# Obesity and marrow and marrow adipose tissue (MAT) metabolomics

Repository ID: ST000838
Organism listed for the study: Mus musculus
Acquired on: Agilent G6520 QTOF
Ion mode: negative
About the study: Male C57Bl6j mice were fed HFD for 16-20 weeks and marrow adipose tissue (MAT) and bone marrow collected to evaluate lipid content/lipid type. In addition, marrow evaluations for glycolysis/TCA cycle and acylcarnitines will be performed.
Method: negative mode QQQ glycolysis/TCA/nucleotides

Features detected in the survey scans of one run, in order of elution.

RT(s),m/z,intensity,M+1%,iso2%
974,328.960,7.4e2,-,-
975,331.111,1.6e3,-,-
975,527.282,1.2e3,-,-
975,180.992,8.3e2,-,-
976,418.237,1.2e3,-,-
976,579.336,9.3e2,-,-
976,404.996,8.0e2,-,-
976,208.073,7.7e2,-,-
977,338.899,1.3e3,-,-
977,275.111,7.7e2,-,-
978,257.930,1.5e3,-,-
978,294.890,1.2e3,-,-
978,421.222,9.6e2,31,-
978,544.303,9.4e2,-,-
978,390.251,9.1e2,-,-
979,446.239,1.3e3,-,-
979,304.063,1.1e3,-,-
979,683.346,7.3e2,-,-
980,516.277,1.1e3,-,-
980,546.314,9.7e2,-,-
980,403.191,9.0e2,-,-
980,331.924,8.1e2,-,-
981,528.291,9.4e2,-,-
981,195.033,8.5e2,-,-
981,518.288,8.1e2,-,-
982,253.013,1.4e3,-,-
982,434.299,1.2e3,-,-
982,288.070,1.0e3,-,-
982,418.230,9.4e2,-,-
982,297.032,7.5e2,-,-
983,673.344,1.1e3,-,-
983,445.243,1.1e3,-,-
983,256.241,1.1e3,-,-
983,276.935,9.3e2,-,-
983,380.912,7.5e2,-,-
984,474.254,1.1e3,-,-
984,119.015,1.0e3,-,-
984,380.976,7.5e2,-,-
985,621.327,9.1e2,-,-
985,672.341,7.4e2,-,-
986,259.923,1.2e3,-,-
986,276.052,1.1e3,-,-
986,545.292,9.0e2,-,-
986,519.276,7.8e2,-,-
987,390.255,8.9e2,-,-
987,332.916,8.3e2,-,-
987,431.184,8.1e2,-,-
988,473.264,1.4e3,-,-
988,272.888,9.2e2,-,-
988,356.999,9.0e2,-,-
989,348.879,1.3e3,-,-
989,532.316,1.1e3,-,-
990,389.128,1.4e3,-,-
990,331.105,1.3e3,-,-
990,458.224,9.7e2,-,-
990,358.158,8.8e2,-,-
990,299.825,7.9e2,-,-
991,729.361,8.2e2,-,-
991,263.114,8.0e2,-,-
992,419.219,1.3e3,-,-
992,275.114,1.3e3,-,-
992,491.272,1.2e3,-,-
992,664.339,8.9e2,-,-
992,260.922,8.3e2,-,-
993,297.825,1.4e3,-,-
993,304.066,1.1e3,-,-
993,445.234,8.6e2,-,-
995,471.261,1.1e3,-,-
995,289.105,1.0e3,-,-
995,223.032,9.9e2,-,-
995,447.266,9.9e2,-,-
995,459.313,8.6e2,-,-
995,401.202,8.1e2,-,-
996,248.045,1.1e3,-,-
996,214.917,8.2e2,-,-
996,435.283,7.7e2,-,-
996,500.270,7.7e2,-,-
997,543.292,8.2e2,-,-
997,360.143,7.4e2,-,-
998,514.291,9.2e2,-,-
998,209.063,8.2e2,-,-
999,316.064,1.3e3,-,-
999,390.136,1.1e3,-,-
999,276.933,8.4e2,-,-
999,408.280,8.2e2,-,-
1000,673.351,1.3e3,-,-
1000,446.240,1.3e3,-,-
1000,233.106,9.5e2,-,-
1002,212.932,1.3e3,-,-
1002,389.124,1.3e3,-,-
1003,663.348,1.3e3,-,-
1003,275.111,9.3e2,-,-
1004,442.868,8.8e2,-,-
1004,260.921,8.6e2,-,-
1004,665.338,8.4e2,-,-
1005,257.928,1.4e3,-,-
1005,471.264,1.1e3,-,-
1005,419.222,1.0e3,-,-
1006,473.269,1.4e3,-,-
1006,431.181,7.9e2,-,-
